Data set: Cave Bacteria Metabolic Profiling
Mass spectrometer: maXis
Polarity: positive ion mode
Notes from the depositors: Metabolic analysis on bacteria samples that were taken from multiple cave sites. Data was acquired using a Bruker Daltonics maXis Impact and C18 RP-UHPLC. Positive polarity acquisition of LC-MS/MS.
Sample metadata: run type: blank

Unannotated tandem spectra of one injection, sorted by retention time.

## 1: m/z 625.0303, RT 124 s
Peak m/z  INTENSITY
622.028   1000
623.031   365
540.005   144
477.987   65
558.014   62
475.993   52
393.969   49
541.008   39
455.986   37
331.950   31
413.976   30
415.970   26
351.958   20
289.943   18
247.932   15
457.981   15
559.018   14
329.956   14
478.988   14
309.951   14
287.944   13
333.950   13
125.992   13
290.925   12
269.936   12
625.034   11
414.972   11
373.962   11

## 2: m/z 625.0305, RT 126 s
Peak m/z  INTENSITY
622.027   1000
623.029   339
540.004   145
477.987   61
558.015   53
393.969   43
541.006   39
455.984   37
475.991   37
413.975   26
331.953   23
559.019   19
415.970   19
351.958   19
478.990   16
289.941   15
353.955   15
290.928   13
395.969   12
287.947   12
274.930   12
125.991   12
269.935   12
311.946   12
248.981   11
457.981   11
329.953   11
245.935   11

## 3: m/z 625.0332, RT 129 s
Peak m/z  INTENSITY
622.028   1000
623.030   367
540.005   140
477.989   64
558.014   58
393.968   39
455.986   38
475.992   36
331.952   35
541.005   34
415.971   27
413.976   27
351.960   19
289.941   18
125.990   15
457.982   14
478.988   13
353.954   12
245.936   12
274.931   12
290.925   12
559.017   12
373.961   11
625.032   11
333.949   11
291.938   11

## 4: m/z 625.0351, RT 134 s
Peak m/z  INTENSITY
622.028   1000
623.030   367
540.005   165
477.987   67
558.014   59
393.969   54
475.991   48
541.008   43
455.984   34
415.971   30
413.974   26
331.953   26
351.958   22
289.943   18
287.946   18
373.963   16
559.014   16
478.986   15
311.945   15
353.955   13
457.981   12
290.927   12
395.964   11
269.935   11

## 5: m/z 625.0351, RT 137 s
Peak m/z  INTENSITY
622.029   1000
623.030   317
540.004   151
477.987   65
558.014   56
541.005   44
475.991   43
455.985   40
393.969   38
413.975   33
331.952   29
415.971   22
559.019   21
351.959   19
478.988   17
289.943   17
290.925   13
353.953   13
457.981   13
247.932   12
269.935   12
352.944   12
373.962   11
395.968   11
204.972   11
311.945   10

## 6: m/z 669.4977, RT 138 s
Peak m/z  INTENSITY
622.022   1000
623.034   130
540.002   111
475.992   96
477.983   93
558.038   82
289.942   79
331.966   75
515.909   73
607.985   73
393.953   71
602.015   69
346.821   67
326.143   65
494.593   64
559.038   64
646.992   63
271.890   62
351.964   62
387.177   62
576.238   62
481.861   60
523.322   60
656.991   60
328.005   58
341.214   58
243.943   57
445.838   57

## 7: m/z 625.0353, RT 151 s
Peak m/z  INTENSITY
622.028   1000
623.031   392
540.004   151
558.014   68
477.988   64
393.968   51
541.006   45
475.992   42
455.985   39
415.971   31
413.972   31
331.953   28
351.957   23
478.991   21
457.979   20
289.942   17
559.015   15
269.936   14
353.956   13
333.950   13
274.931   13
395.967   13
245.935   12
291.938   12
414.966   12
290.928   10
125.991   10
247.932   10

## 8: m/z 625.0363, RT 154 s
Peak m/z  INTENSITY
622.029   1000
623.030   354
540.005   131
477.988   64
393.970   41
475.992   40
558.014   40
541.006   35
415.969   28
455.985   26
413.975   24
351.958   21
331.952   20
559.019   19
478.988   19
289.942   17
457.978   16
290.924   14
269.936   13
395.965   12
125.990   10

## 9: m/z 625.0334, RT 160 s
Peak m/z  INTENSITY
622.028   1000
623.031   350
540.005   136
477.987   72
558.015   57
393.969   41
455.986   41
541.006   40
475.992   36
415.972   33
331.952   26
413.976   25
478.989   22
351.958   19
289.942   18
287.946   17
559.020   15
373.963   15
329.959   14
353.953   13
245.936   12
333.948   12
125.991   12
269.937   12
247.931   12
290.927   12
395.963   11
311.946   11

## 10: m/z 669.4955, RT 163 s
Peak m/z  INTENSITY
622.023   1000
623.023   334
622.096   171
475.979   169
383.141   158
416.959   138
451.011   138
316.975   134
491.050   128
359.246   121
269.934   117
234.919   116
414.673   114
233.125   112
624.043   112
507.084   110
396.226   108
451.831   108
466.195   108
288.741   106
467.707   106
378.892   105
193.129   103
241.058   103
267.975   103
327.238   103
356.990   103
211.135   101

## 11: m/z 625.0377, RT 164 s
Peak m/z  INTENSITY
622.027   1000
623.031   385
540.004   165
477.989   74
558.013   55
541.006   53
393.970   50
475.991   47
413.974   37
415.970   31
455.986   31
331.952   27
457.982   22
351.959   19
289.943   18
125.991   16
290.927   15
476.995   15
311.945   15
478.989   15
291.935   14
287.947   14
353.953   14
559.017   13
274.931   12
245.935   11
269.935   11
373.963   10

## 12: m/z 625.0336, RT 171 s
Peak m/z  INTENSITY
622.028   1000
623.030   310
540.004   150
477.988   61
393.969   54
558.013   54
475.991   42
541.006   41
455.985   30
331.952   29
413.976   24
415.971   22
351.959   22
289.940   19
559.018   15
291.937   15
457.980   12
269.934   12
478.988   11
329.956   11
287.947   11
416.962   10

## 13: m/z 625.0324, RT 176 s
Peak m/z  INTENSITY
622.028   1000
623.030   350
540.005   144
477.987   56
558.014   46
393.968   42
541.006   35
475.992   33
455.987   29
331.951   27
413.975   25
415.971   25
289.943   19
478.989   18
559.020   17
351.959   16
269.937   15
125.992   13
290.924   12
287.948   11
329.957   11
457.979   11
291.938   11
333.949   11
248.977   10

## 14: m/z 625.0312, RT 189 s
Peak m/z  INTENSITY
622.027   1000
623.031   391
540.005   156
477.987   65
558.017   58
475.991   47
541.008   44
393.969   39
415.971   36
331.953   35
455.986   33
413.976   31
289.942   24
478.990   23
457.984   22
559.016   21
351.958   20
274.935   16
291.937   15
125.993   14
287.947   14
269.936   13
204.972   13
395.964   13
292.922   13
353.957   12
290.927   12
311.946   11

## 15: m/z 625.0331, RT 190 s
Peak m/z  INTENSITY
622.028   1000
623.031   342
540.004   158
477.988   66
558.015   64
393.969   39
541.007   38
475.992   37
455.985   37
413.974   32
415.970   29
331.953   24
351.958   22
289.941   19
559.020   17
247.931   16
478.988   14
309.946   13
269.936   13
457.983   13
329.957   12
274.930   11
411.976   11
391.975   11
291.935   10
311.947   10
267.940   10
476.993   10

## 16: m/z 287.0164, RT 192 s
Peak m/z  INTENSITY
108.044   1000
156.011   497
92.050    408
130.016   125
109.048   89
157.015   81
132.013   76
93.052    68
219.040   45
110.062   42
201.164   35
158.007   34
287.013   30
90.036    29
80.051    24
221.044   24
98.105    24
121.106   24
86.947    23
134.969   23
65.961    23
174.901   22
114.907   21
189.924   21
171.079   20
187.140   20
120.052   20
131.906   20

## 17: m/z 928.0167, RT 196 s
Peak m/z  INTENSITY
307.001   1000
308.999   452
308.001   237
644.014   219
624.997   152
625.990   137
626.995   113
286.026   79
625.086   64
606.974   63
649.974   56
325.013   56
517.425   56
305.165   54
596.395   54
310.004   53
833.970   51
557.132   51
505.001   50
637.442   50
628.969   49
608.981   48
629.707   48
821.822   48
358.978   47
567.999   46
304.276   45
790.439   45

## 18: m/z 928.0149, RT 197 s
Peak m/z  INTENSITY
307.002   1000
644.005   244
308.999   223
308.004   200
622.007   99
624.984   92
542.122   88
648.961   83
213.946   77
641.433   72
297.330   69
432.401   69
583.380   68
409.054   67
867.777   67
635.997   66
645.010   66
510.025   64
549.217   64
578.899   64
403.980   63
414.009   63
608.986   63
362.956   62
531.910   62
722.858   62
775.184   62
622.042   60

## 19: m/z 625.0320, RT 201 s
Peak m/z  INTENSITY
622.028   1000
623.031   376
540.005   161
477.988   84
558.014   62
393.968   57
541.005   53
475.992   47
413.976   33
455.984   31
415.970   31
331.952   29
351.958   27
289.942   24
291.938   21
559.018   21
457.983   16
478.989   15
395.965   15
290.928   15
353.957   13
269.936   13
373.964   13
125.992   12
274.929   12
352.944   12
476.991   11
411.986   11

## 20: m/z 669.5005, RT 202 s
Peak m/z  INTENSITY
622.032   1000
623.020   276
101.112   140
538.043   138
427.160   125
317.049   123
275.046   110
266.165   109
168.004   107
230.175   107
348.011   107
363.286   106
478.968   106
492.282   104
426.063   102
325.967   101
374.106   101
413.245   99
291.929   97
336.075   94
622.212   94
111.120   91
303.916   91
622.153   91
211.035   89
324.089   89
602.017   88
289.943   86

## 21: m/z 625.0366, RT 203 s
Peak m/z  INTENSITY
622.028   1000
623.030   376
540.005   140
477.988   75
558.015   52
475.991   49
541.006   47
393.968   47
455.986   43
331.953   32
415.971   27
413.976   24
289.942   23
351.958   18
353.953   18
395.965   14
287.946   14
291.940   14
478.990   13
269.938   13
290.925   12
373.962   12
559.021   11
457.984   11
333.951   11
456.991   11
476.994   10
352.940   10

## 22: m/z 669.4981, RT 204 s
Peak m/z  INTENSITY
622.022   1000
623.024   228
602.033   196
433.125   100
290.013   84
344.979   84
133.057   83
295.198   80
341.230   80
381.971   77
542.020   77
477.982   74
202.066   73
370.020   73
555.224   73
228.099   72
342.243   72
458.199   72
622.296   70
389.062   69
440.991   69
532.906   69
258.903   68
606.212   67
372.201   65
478.959   65
532.272   65
537.149   65

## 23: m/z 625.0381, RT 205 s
Peak m/z  INTENSITY
622.028   1000
623.030   389
540.005   146
477.986   73
393.970   54
558.013   53
541.007   39
455.984   31
331.953   30
413.977   30
475.990   27
415.970   25
351.958   21
289.941   17
559.017   16
457.984   16
478.986   15
125.990   13
269.935   13
373.964   12
290.927   12
395.964   12
333.946   11
353.955   11
248.915   11

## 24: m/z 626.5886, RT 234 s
Peak m/z  INTENSITY
623.031   1000
624.031   922
541.006   210
478.992   130
625.043   128
542.004   115
559.014   84
477.988   78
394.971   69
290.938   61
393.973   61
476.993   59
622.023   57
540.007   56
479.990   55
352.969   55
285.954   42
269.931   41
457.990   41
624.129   40
332.923   39
455.995   39
289.943   39
229.925   37
373.952   37
291.006   37
248.917   35
623.862   34

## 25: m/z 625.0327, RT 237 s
Peak m/z  INTENSITY
622.028   1000
623.032   378
540.005   178
477.988   69
558.014   56
541.008   47
393.970   46
475.991   42
455.988   41
413.975   37
415.970   28
331.953   25
309.950   21
289.941   19
559.017   19
351.960   18
478.987   17
245.936   16
290.927   14
457.982   14
125.992   13
353.956   13
349.961   12
287.947   11
274.932   11
395.966   11
269.936   11
291.938   11

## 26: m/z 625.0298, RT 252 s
Peak m/z  INTENSITY
622.028   1000
623.030   355
540.004   156
477.988   64
558.014   61
541.006   52
393.969   52
475.992   42
455.985   40
413.974   31
331.953   28
415.973   27
351.958   23
290.926   15
353.954   15
559.015   14
289.942   13
622.134   13
478.986   13
245.936   13
333.947   12
602.027   12
457.982   12
248.980   11
622.121   11
287.945   11
267.942   11
291.937   11

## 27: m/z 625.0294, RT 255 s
Peak m/z  INTENSITY
622.028   1000
623.031   338
540.005   136
477.986   73
558.012   53
393.968   53
541.007   43
415.970   39
455.986   36
475.992   34
351.958   27
331.952   27
413.974   24
478.988   18
125.991   17
329.956   15
559.017   15
289.942   15
353.953   14
290.926   14
269.934   12
457.981   12
371.965   11
274.934   11
311.947   10
411.983   10
416.956   10

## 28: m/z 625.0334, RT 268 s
Peak m/z  INTENSITY
622.028   1000
623.031   383
540.004   160
477.988   70
558.013   62
393.970   54
475.994   51
455.985   44
541.005   42
413.976   34
331.953   34
415.968   24
351.958   23
291.937   22
457.982   19
289.942   18
290.926   17
269.937   17
478.985   16
559.017   16
311.948   14
373.964   13
245.937   13
353.953   12
309.949   12
395.965   11
416.954   11
269.999   10

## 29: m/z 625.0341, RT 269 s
Peak m/z  INTENSITY
622.028   1000
623.031   371
540.005   141
477.988   68
558.013   52
475.993   48
541.008   47
393.969   45
455.986   35
413.975   29
331.953   27
415.968   26
289.943   24
351.960   23
269.936   17
559.016   17
245.937   16
290.927   16
478.988   15
457.982   14
291.936   13
329.956   13
353.954   12
352.944   12
333.948   12
476.992   12
274.931   11
247.930   11

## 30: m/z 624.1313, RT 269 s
Peak m/z  INTENSITY
622.029   1000
540.005   126
477.988   52
558.013   49
393.970   29
455.986   28
475.992   28
415.972   27
413.976   23
331.952   21
541.009   17
351.959   15
289.944   11

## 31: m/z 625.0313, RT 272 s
Peak m/z  INTENSITY
622.028   1000
623.030   366
540.005   151
477.988   70
558.014   47
393.970   44
475.990   42
541.007   39
413.976   34
455.986   34
415.973   25
331.955   24
287.944   22
289.942   21
559.018   20
291.936   16
478.989   16
269.936   15
457.984   15
247.929   13
351.958   12
542.006   12
274.930   12
311.948   11
204.973   10
625.035   10
290.928   10

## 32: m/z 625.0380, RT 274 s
Peak m/z  INTENSITY
622.028   1000
623.031   342
540.005   165
477.988   63
393.969   48
558.014   48
475.991   48
541.007   44
413.975   35
455.987   33
415.971   28
331.954   28
351.960   24
559.016   21
478.989   18
289.941   18
287.949   14
125.991   13
291.937   13
329.957   13
416.968   12
269.938   12
353.956   12
457.983   11
333.950   11
290.927   11
245.935   11
267.941   10

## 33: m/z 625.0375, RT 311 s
Peak m/z  INTENSITY
622.028   1000
623.031   347
540.004   160
558.014   55
477.987   47
393.971   45
541.008   42
475.990   39
455.986   39
413.978   35
331.954   32
415.971   29
351.958   25
289.944   22
559.017   20
204.974   15
478.989   14
373.963   14
457.982   14
395.963   13
476.993   13
125.991   12
269.936   12
353.956   12
291.936   11
411.975   11
333.950   11
625.034   11

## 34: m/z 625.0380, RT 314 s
Peak m/z  INTENSITY
622.028   1000
623.031   398
540.005   188
477.988   77
541.009   58
558.016   51
393.970   49
475.993   37
455.986   37
415.969   29
413.974   27
331.953   25
245.935   24
289.943   20
125.992   19
351.958   18
457.983   18
478.988   17
287.946   15
476.996   15
269.936   15
353.955   14
329.957   13
395.963   13
311.948   13
333.948   13
290.926   12
267.940   12

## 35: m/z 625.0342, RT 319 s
Peak m/z  INTENSITY
622.029   1000
623.031   358
540.004   165
477.987   78
558.016   60
475.993   54
541.007   49
455.984   49
393.969   46
331.951   32
415.972   27
413.975   22
311.945   19
457.978   17
478.988   17
373.962   16
125.991   15
290.926   15
289.942   14
351.960   14
329.958   14
287.945   14
414.974   14
248.979   14
559.021   13
352.945   13
245.938   13
416.968   12

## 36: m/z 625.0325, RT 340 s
Peak m/z  INTENSITY
622.028   1000
623.031   372
540.005   163
477.989   86
558.012   62
393.968   59
475.994   50
541.008   48
455.987   43
413.975   31
415.971   29
331.950   24
351.958   20
478.991   19
373.962   18
559.020   18
287.946   17
289.942   17
291.937   15
309.949   15
476.992   15
457.982   15
290.926   14
333.950   14
456.993   14
274.933   13
395.963   12
311.948   12

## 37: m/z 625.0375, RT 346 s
Peak m/z  INTENSITY
622.029   1000
623.030   406
540.004   192
477.988   76
541.007   57
475.991   56
393.970   52
558.015   51
413.977   43
331.952   42
455.987   30
415.972   30
351.958   27
289.943   26
559.022   24
478.987   21
457.981   17
269.936   17
125.993   17
290.926   17
311.947   16
352.942   16
353.954   16
395.965   14
287.946   14
204.974   14
625.034   13
542.006   13

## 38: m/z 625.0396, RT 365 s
Peak m/z  INTENSITY
622.028   1000
623.031   403
540.005   164
393.969   62
477.987   61
558.017   52
455.986   51
475.989   39
541.008   39
331.953   36
351.956   27
413.974   27
415.969   21
289.941   17
287.945   16
290.924   16
269.938   15
457.981   15
274.932   15
311.945   15
478.992   14
267.942   14
329.957   13
371.967   12
291.938   12
411.981   12
559.020   12
542.012   12

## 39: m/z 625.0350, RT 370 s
Peak m/z  INTENSITY
622.029   1000
623.031   418
540.004   186
477.989   83
558.015   79
541.006   51
393.969   46
475.990   44
413.976   41
289.941   36
415.971   35
455.984   31
331.954   26
478.991   25
559.018   25
351.960   22
395.965   21
290.926   17
329.959   15
287.946   14
269.935   14
353.954   13
125.991   13
245.936   13
352.946   13
391.971   13
476.998   13
456.987   13

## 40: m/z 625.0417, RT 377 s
Peak m/z  INTENSITY
622.028   1000
623.031   372
540.006   159
477.987   91
558.017   70
393.968   51
475.993   47
541.006   44
331.952   36
455.983   34
351.959   33
415.973   31
413.976   29
289.945   23
290.927   19
478.987   18
311.945   17
329.959   16
291.939   16
125.992   15
352.943   14
457.984   14
559.019   14
353.954   13
243.942   13
395.966   13
204.973   12
269.935   12

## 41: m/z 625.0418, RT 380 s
Peak m/z  INTENSITY
622.029   1000
623.033   392
540.004   155
477.988   76
558.014   60
393.970   59
541.008   48
475.993   48
331.953   40
413.976   39
455.988   38
351.958   27
478.988   24
559.019   22
289.942   20
415.973   18
274.931   18
353.950   17
290.928   15
373.961   14
291.939   14
267.940   13
186.962   13
311.947   13
125.991   12
457.980   12
542.011   12
287.948   12

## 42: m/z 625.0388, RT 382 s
Peak m/z  INTENSITY
622.028   1000
623.031   389
540.006   161
477.988   68
541.006   52
558.018   47
413.975   45
393.971   43
475.993   37
455.984   35
415.971   34
331.952   29
351.959   28
269.936   20
289.942   20
125.992   18
290.928   17
349.963   15
559.017   14
353.953   14
478.983   13
291.938   13
395.967   12
371.966   12
411.984   12
245.936   12
373.969   11
290.005   11

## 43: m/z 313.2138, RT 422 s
Peak m/z  INTENSITY
149.023   1000
91.055    612
313.212   196
135.123   174
121.029   135
165.049   135
95.994    133
100.076   133
182.074   129
86.042    128
140.998   128
231.134   126
174.048   122
86.964    118
92.058    118
189.043   118
156.991   116
80.949    113
173.092   113
269.207   111
270.261   111
275.155   109
311.233   109
190.116   104
240.124   104
197.130   102
201.161   102
253.222   102

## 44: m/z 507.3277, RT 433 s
Peak m/z  INTENSITY
507.327   1000
381.181   90
323.249   68
466.870   58
211.146   58
421.212   56
437.277   56
271.115   55
138.912   54
279.233   54
382.193   54
247.205   51
308.232   51
323.278   51
125.062   50
156.079   49
426.385   49
373.227   48
142.065   47
209.098   47
329.187   46
435.244   46
261.134   44
379.272   44
280.699   44
307.228   44
441.995   44
112.051   43

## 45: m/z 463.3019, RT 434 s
Peak m/z  INTENSITY
463.303   1000
346.244   146
323.250   90
126.972   89
156.079   87
250.969   83
381.226   83
461.406   78
162.898   75
186.087   75
275.109   75
323.210   75
204.027   74
365.046   74
159.000   73
173.155   73
345.234   72
419.830   72
446.520   72
192.012   71
303.082   69
171.985   68
188.991   68
405.328   68
185.960   67
335.183   67
105.064   66
237.020   66

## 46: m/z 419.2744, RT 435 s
Peak m/z  INTENSITY
419.271   1000
140.070   217
339.224   150
162.068   136
207.134   135
375.169   131
181.086   112
138.978   109
149.961   109
361.682   109
295.189   105
202.078   100
303.144   100
167.981   97
293.135   97
321.137   95
323.253   95
149.137   93
159.005   93
232.089   91
375.211   91
300.096   90
341.237   90
289.161   88
150.048   86
176.990   86
179.019   86
299.157   86

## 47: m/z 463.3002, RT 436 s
Peak m/z  INTENSITY
463.303   1000
357.220   124
111.041   119
345.235   112
327.217   106
297.320   103
298.140   102
121.099   93
191.110   85
340.091   84
213.086   81
346.232   79
273.187   77
445.264   75
338.148   73
359.187   73
369.209   73
345.192   71
162.949   70
327.189   70
343.793   69
249.074   68
170.100   65
220.119   65
337.182   65
324.254   64
225.220   63
267.110   63

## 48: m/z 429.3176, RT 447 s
Peak m/z  INTENSITY
429.314   1000
327.225   246
153.064   125
324.316   122
275.070   113
169.068   111
113.092   110
361.194   102
345.236   99
232.061   96
325.321   93
330.997   92
427.239   92
159.115   90
427.198   90
341.244   89
231.093   87
201.122   86
257.182   86
326.147   86
290.149   84
325.203   84
243.062   83
244.083   81
359.270   81
138.992   78
218.914   78
293.204   77

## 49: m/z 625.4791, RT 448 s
Peak m/z  INTENSITY
622.029   1000
623.031   537
540.005   156
327.226   86
477.990   74
541.006   64
331.951   50
558.013   48
393.967   48
413.976   41
475.989   40
478.987   35
415.971   32
559.023   30
248.983   26
287.946   25
455.989   24
321.241   24
414.979   21
351.958   20
457.984   19
247.933   19
328.229   18
289.947   18
125.991   17
291.938   16
305.243   16
352.945   15

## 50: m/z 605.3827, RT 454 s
Peak m/z  INTENSITY
327.230   1000
328.230   292
265.042   141
321.252   141
257.077   108
376.193   101
489.106   98
429.118   90
340.969   83
403.937   83
176.990   82
275.000   82
284.214   81
177.053   79
177.162   79
369.251   79
329.249   77
347.670   77
393.198   77
426.746   75
218.100   74
305.261   70
349.266   70
363.931   70
585.438   70
306.201   69
397.296   69
474.278   69

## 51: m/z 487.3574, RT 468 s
Peak m/z  INTENSITY
487.360   1000
157.076   144
232.049   131
325.218   117
419.244   115
244.068   113
285.066   113
345.229   113
233.128   107
325.792   107
371.168   106
277.939   104
471.089   104
265.971   102
372.210   100
467.343   100
287.834   98
327.225   97
485.277   93
253.121   91
276.942   91
312.965   91
399.240   91
211.202   89
219.079   89
114.069   87
244.845   87
342.247   86
